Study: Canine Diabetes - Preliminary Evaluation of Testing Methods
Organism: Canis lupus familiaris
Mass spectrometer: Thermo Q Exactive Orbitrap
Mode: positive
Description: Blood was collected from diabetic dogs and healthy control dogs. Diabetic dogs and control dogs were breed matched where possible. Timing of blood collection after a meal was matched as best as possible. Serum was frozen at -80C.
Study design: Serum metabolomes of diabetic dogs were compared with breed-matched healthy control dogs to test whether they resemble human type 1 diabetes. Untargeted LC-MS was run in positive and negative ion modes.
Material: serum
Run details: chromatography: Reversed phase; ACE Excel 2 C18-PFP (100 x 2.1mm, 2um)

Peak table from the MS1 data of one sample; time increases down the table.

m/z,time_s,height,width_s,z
542.4250,756,2.0e5,7,-
179.1062,756,1.3e6,2,1
89.5066,756,1.2e6,4,-
521.8852,756,4.0e5,9,-
89.0081,756,3.9e5,3,-
417.8098,757,1.9e5,9,2
89.0081,758,3.6e5,2,-
428.8010,758,1.8e5,9,2
834.6114,759,2.2e5,12,-
518.3231,759,2.0e5,2,1
499.3706,759,6.3e5,9,2
426.3231,759,3.5e5,9,2
585.9174,759,1.8e5,9,2
594.4311,759,4.6e5,8,2
689.4840,759,2.0e5,9,2
89.5066,759,1.3e6,2,-
501.8481,760,2.0e5,10,2
89.0080,760,3.9e5,1,-
268.2262,760,2.2e5,2,1
290.2081,760,3.1e5,2,1
542.3229,760,2.6e5,2,1
490.8572,761,2.6e5,9,1
180.1014,761,2.5e5,2,-
89.0081,761,4.0e5,1,-
89.5066,761,1.2e6,1,-
89.0081,762,3.8e5,1,-
89.5066,762,1.2e6,2,-
667.4779,762,2.3e5,11,2
644.4929,764,2.0e5,8,-
572.4173,764,4.7e5,10,2
563.9042,764,2.1e5,8,-
790.5866,764,2.0e5,8,1
89.5066,764,1.2e6,1,-
468.8442,764,2.0e5,10,1
89.0081,765,4.1e5,5,-
208.0983,765,8.9e5,2,2
645.4609,765,2.3e5,10,1
89.5066,765,1.2e6,2,-
437.1923,765,3.5e5,2,1
299.2571,766,2.5e5,2,1
281.2466,766,1.9e5,2,1
477.3574,766,4.6e5,10,2
494.3231,767,9.0e5,3,1
550.4052,767,4.0e5,11,2
645.9666,767,1.9e5,8,-
89.5066,768,1.3e6,2,-
263.1998,769,1.2e6,2,1
89.5066,769,1.3e6,1,-
89.0081,769,4.3e5,2,-
227.1999,771,2.0e5,2,-
623.4517,771,2.8e5,10,2
478.2919,773,3.9e5,2,1
89.5066,773,1.4e6,1,-
251.1634,773,2.3e5,2,1
299.2183,773,2.1e5,2,1
99.0138,773,1.9e5,51,-
519.8782,773,1.8e5,9,2
89.0081,773,4.7e5,5,-
455.3443,773,3.3e5,10,1
294.2630,773,2.0e5,2,-
528.3893,774,3.5e5,9,2
502.2916,774,3.8e5,2,1
89.5065,774,1.2e6,1,-
526.2918,775,3.1e5,2,1
455.8461,775,1.8e5,10,-
601.4370,776,2.3e5,10,1
185.1531,776,2.7e5,7,-
110.9888,776,1.9e5,4,-
228.1237,777,5.4e5,2,2
281.2467,777,7.1e5,2,1
219.1374,777,6.1e5,2,2
317.2676,777,5.1e5,2,-
233.2105,777,2.5e5,2,1
229.1212,777,2.5e5,2,2
339.2497,777,2.4e5,2,1
255.1923,777,3.5e5,3,1
484.3836,777,1.9e5,5,1
89.5066,778,1.2e6,1,-
279.6462,778,5.4e5,2,2
287.6324,778,1.9e5,2,2
288.6325,778,4.9e5,3,2
542.3206,778,2.5e5,2,1
89.0081,778,4.4e5,3,-
544.3385,779,1.3e6,3,1
291.6460,779,2.1e5,3,2
233.1893,779,3.4e5,2,1
568.3383,779,3.3e5,2,1
440.3572,779,2.9e5,5,-
300.6324,779,2.1e5,2,2
506.8801,779,1.8e5,9,-
89.5066,779,1.3e6,1,-
110.5219,779,1.0e6,185,-
92.5031,779,1.8e5,2,-
111.0512,780,1.9e5,12,-
579.4255,780,2.0e5,10,1
506.3792,780,2.7e5,9,1
433.3309,780,1.8e5,9,-
89.5065,780,1.3e6,1,-
250.1178,780,4.6e5,2,1
89.0081,780,4.7e5,1,-
111.5187,781,5.2e5,87,-
110.9886,781,1.9e5,3,-
259.1896,782,2.3e5,2,1
258.6226,782,2.3e5,2,2
267.6090,782,2.3e5,2,2
92.5031,782,1.8e5,3,-
526.2918,782,4.3e5,2,1
502.2917,782,8.5e5,2,1
197.1895,782,1.9e5,10,-
89.5066,783,1.3e6,1,-
89.0081,783,5.3e5,3,-
396.3309,783,3.7e5,6,1
209.1531,784,8.6e5,2,1
89.0081,785,5.2e5,4,-
89.5066,785,1.4e6,1,-
335.2780,786,2.1e5,5,1
568.3384,786,8.1e5,2,1
357.2603,786,2.5e5,5,1
352.3054,786,4.5e5,6,-
301.1341,786,1.8e5,3,-
566.3205,786,3.9e5,3,1
301.6302,786,1.9e5,3,2
104.1068,787,5.8e5,4,1
291.6460,787,4.9e5,3,2
299.6324,787,2.2e5,3,2
287.6325,787,1.1e6,3,2
300.6325,787,5.6e5,3,-
84.0637,787,5.4e5,9,-
287.1341,787,3.4e5,3,-
289.6302,787,9.2e5,3,2
120.0253,787,2.2e5,4,-
239.1271,788,8.2e5,2,1
308.2786,788,4.2e5,5,1
295.1895,788,3.3e5,3,1
197.1531,788,2.3e5,3,-
291.2521,788,2.4e5,6,1
89.5066,789,1.2e6,3,-
313.2341,789,3.1e5,10,1
92.5032,789,1.9e5,4,-
140.0679,789,1.0e6,24,1
89.0081,789,5.0e5,2,-
92.5031,789,2.1e5,2,-
109.0225,790,8.2e5,105,-
228.2680,790,5.2e5,6,1
89.0081,790,4.9e5,2,-
297.2416,791,3.2e5,2,1
279.2311,791,1.9e5,2,1
111.0511,791,2.2e5,10,-
91.0084,792,2.2e5,52,-
89.0081,793,5.1e5,2,-
199.1688,793,3.4e5,3,1
84.0637,793,3.8e5,2,-
396.3310,794,2.0e5,3,1
92.5031,795,1.8e5,2,-
89.0081,795,4.8e5,2,-
124.0867,796,1.0e6,161,-
84.0637,796,3.6e5,2,-
255.2311,796,3.7e5,2,1
89.5066,797,1.3e6,1,-
91.0084,797,2.2e5,4,-
110.9888,797,2.2e5,9,-
89.0081,797,5.1e5,2,-
352.3062,797,2.2e5,3,1
84.0637,797,4.2e5,5,-
91.0081,798,2.1e5,1,-
92.5031,798,1.8e5,3,-
302.3044,798,6.7e5,3,1
116.5240,798,3.2e5,85,-
89.0081,799,5.3e5,2,-
109.0226,799,7.9e5,40,-
570.3541,800,4.4e5,3,1
89.0081,800,5.0e5,3,-
91.0083,800,2.3e5,3,-
313.2341,800,2.0e5,4,1
89.5066,800,1.3e6,3,-
308.2786,801,2.3e5,4,1
267.1710,801,2.3e5,2,1
111.0510,801,2.3e5,4,-
223.9877,801,3.9e5,202,-
91.0083,801,2.2e5,2,-
297.1458,801,2.5e5,3,2
370.2941,802,3.0e5,3,1
167.0699,803,8.3e5,3,1
89.5066,803,1.4e6,1,-
84.0637,803,4.5e5,6,-
195.9929,804,5.7e5,158,-
91.0082,804,2.4e5,1,-
89.5066,804,1.2e6,2,-
89.0081,804,5.1e5,1,-
92.5031,805,2.1e5,11,-
396.3310,806,2.0e5,2,1
454.2917,806,1.1e6,2,1
546.3541,807,6.4e5,3,1
110.9891,807,2.2e5,7,-
89.0081,808,5.4e5,4,-
89.5066,810,1.3e6,3,-
352.3051,810,8.5e5,2,1
214.2523,810,8.1e5,3,1
89.0081,810,6.1e5,3,-
357.2601,810,4.9e5,2,1
335.2780,810,4.1e5,2,1
156.9903,810,3.6e5,291,-
110.9908,810,2.0e5,2,-
89.0081,811,5.2e5,5,-
149.0230,812,3.6e5,2,1
279.1584,812,5.6e5,2,1
167.0335,812,3.1e5,2,1
84.0637,812,5.6e5,12,-
297.1458,813,1.1e6,4,2
308.2786,813,9.4e5,3,1
291.2521,813,6.4e5,2,1
89.5066,813,1.1e6,1,-
288.1594,813,7.2e5,3,2
313.2340,813,6.5e5,3,1
296.1458,813,6.4e5,4,2
104.1068,813,4.6e5,4,1
318.6568,813,3.8e5,3,1
267.6457,813,3.5e5,3,2
295.6473,813,2.8e5,4,-
991.6718,813,2.0e5,2,1
317.6590,813,8.3e5,4,2
298.1434,813,4.4e5,4,2
306.1511,813,1.9e5,3,2
522.3544,814,6.9e5,4,1
91.0084,814,2.4e5,16,-
81.5204,815,1.4e6,2,-
89.5066,815,1.2e6,4,-
199.1688,815,6.1e5,3,1
444.3076,815,4.9e5,2,1
110.9886,815,2.1e5,6,-
279.2309,815,2.1e5,2,1
111.0510,817,2.3e5,13,-
92.5032,817,2.2e5,10,-
269.2081,817,3.2e5,2,1
480.3075,818,4.9e5,3,1
247.2261,818,2.9e5,2,1
89.5066,818,1.2e6,2,-
89.0081,819,5.0e5,2,-
94.0451,819,4.1e5,3,-
84.0637,819,4.2e5,3,-
110.9892,819,2.1e5,3,-
89.0081,820,5.1e5,2,-
111.0511,820,2.2e5,4,-
170.0961,821,3.0e5,3,1
81.5204,821,1.2e6,7,-
281.2467,821,7.7e5,2,1
299.2572,821,5.6e5,2,1
89.5066,822,1.1e6,4,-
89.0081,822,5.4e5,2,-
84.0637,823,4.5e5,3,-
94.0451,823,4.5e5,5,-
290.1419,823,2.0e5,3,-
110.9898,824,2.3e5,7,-
92.5031,824,2.1e5,1,-
544.3362,824,5.0e5,3,1
280.6540,824,3.9e5,4,2
91.0084,824,2.5e5,6,-
289.6404,824,6.6e5,4,-
310.1535,824,2.9e5,3,2
288.6405,824,2.8e5,3,2
104.1068,824,1.9e5,3,-
290.6380,824,2.6e5,3,2
92.5031,825,2.1e5,3,-
89.0081,825,5.0e5,2,-
89.5066,825,1.1e6,2,-
89.0081,826,5.2e5,2,-
279.1009,827,3.9e5,2,1
111.0508,827,2.5e5,12,-
89.5066,827,1.1e6,1,-
92.5031,828,2.1e5,5,-
91.0081,828,2.3e5,2,-
81.5204,829,1.1e6,1,-
81.5204,829,1.1e6,1,-
204.1378,829,5.0e5,2,-
94.0451,829,3.7e5,10,-
91.0083,829,2.5e5,3,-
81.5204,830,1.3e6,3,-
130.5215,830,7.1e5,118,-
110.9889,831,2.4e5,5,-
89.0081,832,5.3e5,3,-
445.2549,833,2.2e5,2,1
411.0927,833,2.3e5,3,1
81.5204,833,1.0e6,7,-
389.1105,833,2.5e5,3,1
209.1531,834,4.8e5,3,1
89.5066,834,1.0e6,2,-
110.9905,834,2.1e5,2,-
303.2309,835,3.9e5,2,1
89.0081,835,5.1e5,2,-
84.0637,835,4.5e5,12,-
89.5066,835,1.0e6,2,-
92.5031,835,2.2e5,11,-
89.0081,836,5.5e5,1,-
74.0600,836,3.2e5,39,-
91.0083,836,2.7e5,9,-
89.5066,837,9.9e5,2,-
110.9891,838,2.4e5,4,-
84.0637,839,4.6e5,3,-
109.0225,839,6.4e5,21,-
94.0450,839,3.0e5,24,-
89.5066,840,9.9e5,2,-
89.0081,840,5.4e5,6,-
91.0083,840,2.8e5,2,-
81.5204,842,8.6e5,2,-
181.9878,843,3.5e5,291,-
91.0083,843,2.7e5,2,-
510.3541,844,4.4e5,3,1
91.0083,844,3.0e5,3,-
110.9887,844,2.5e5,7,-
89.5066,845,9.3e5,3,-
81.5204,845,8.2e5,2,-
113.5179,845,4.0e5,183,-
97.0760,845,2.6e5,276,-
92.5031,846,2.0e5,1,-
81.5204,846,7.8e5,3,-
92.5031,847,2.2e5,2,-
249.1841,847,3.9e5,2,1
366.3203,847,3.7e5,3,1
98.0135,847,1.1e6,268,-
701.5569,847,2.0e5,49,-
89.5065,848,9.9e5,1,-
110.9911,848,2.1e5,3,-
89.5066,848,9.3e5,1,-
363.2187,849,3.1e5,2,1
89.0081,849,5.6e5,2,-
81.5204,849,7.6e5,1,-
110.9886,849,2.6e5,8,-
84.0637,849,4.9e5,9,-
89.0081,850,5.2e5,1,-
81.5204,850,7.0e5,3,-
322.2941,851,5.1e5,3,1
327.2495,851,2.7e5,3,-
277.1790,851,1.1e6,2,1
305.2676,851,2.8e5,3,1
203.1061,851,3.6e5,2,1
322.2366,851,1.8e5,3,1
89.5066,851,9.2e5,3,-
89.0081,852,5.5e5,3,-
91.0084,852,3.0e5,13,-
89.5066,853,9.2e5,2,-
228.2679,853,1.9e5,4,1
92.5032,854,2.5e5,5,-
89.5066,855,9.1e5,4,-
109.0225,855,5.3e5,7,-
89.0081,856,6.0e5,5,-
482.3229,856,1.8e5,3,1
233.1893,856,8.6e5,2,1
218.1533,856,8.5e5,2,1
251.1997,857,3.5e5,2,1
261.2416,857,2.3e5,2,1
81.5203,857,6.8e5,1,-
219.1737,857,5.4e5,2,1
74.0600,857,3.0e5,3,-
81.5204,858,6.4e5,2,-
92.5031,859,2.4e5,4,-
89.5066,859,9.4e5,2,-
269.2467,859,2.0e5,3,1
81.5204,860,6.3e5,1,-
283.2624,860,3.3e5,2,1
109.0225,861,4.9e5,1,-
74.0600,861,3.7e5,37,-
458.3466,861,1.8e5,4,1
89.0081,862,4.9e5,3,-
92.5031,862,2.3e5,3,-
81.5204,862,6.0e5,13,-
91.0083,862,2.7e5,3,-
89.5066,862,8.4e5,6,-
109.0225,862,5.0e5,4,-
110.9877,862,2.4e5,11,-
328.3200,864,2.2e5,2,1
414.3202,865,2.8e5,3,1
89.0081,865,4.9e5,2,-
91.0084,865,2.8e5,7,-
89.5066,866,8.4e5,2,-
283.2623,866,4.8e5,2,1
210.1272,866,2.4e5,2,1
311.1612,867,2.8e5,4,2
89.0080,867,4.8e5,1,-
109.0225,867,4.7e5,3,-
398.3250,868,2.6e5,4,1
111.0379,869,4.7e5,7,-
89.5066,869,8.1e5,2,-
370.2940,869,2.5e5,3,1
109.0225,870,4.7e5,1,-
89.5066,871,7.7e5,2,-
277.1790,871,6.8e5,2,1
85.0759,871,3.0e5,2,-
262.1429,871,2.8e5,2,1
89.0080,871,5.3e5,2,-
109.0225,871,4.9e5,11,-
91.0083,871,2.7e5,3,-
110.9900,871,2.6e5,20,-
92.5031,872,2.6e5,15,-
419.7472,872,2.2e5,59,-
89.5066,872,8.1e5,2,-
89.0080,873,5.2e5,2,-
89.0080,874,5.0e5,1,-
283.2623,874,3.5e5,2,1
89.5066,874,7.0e5,2,-
81.5204,874,4.6e5,8,-
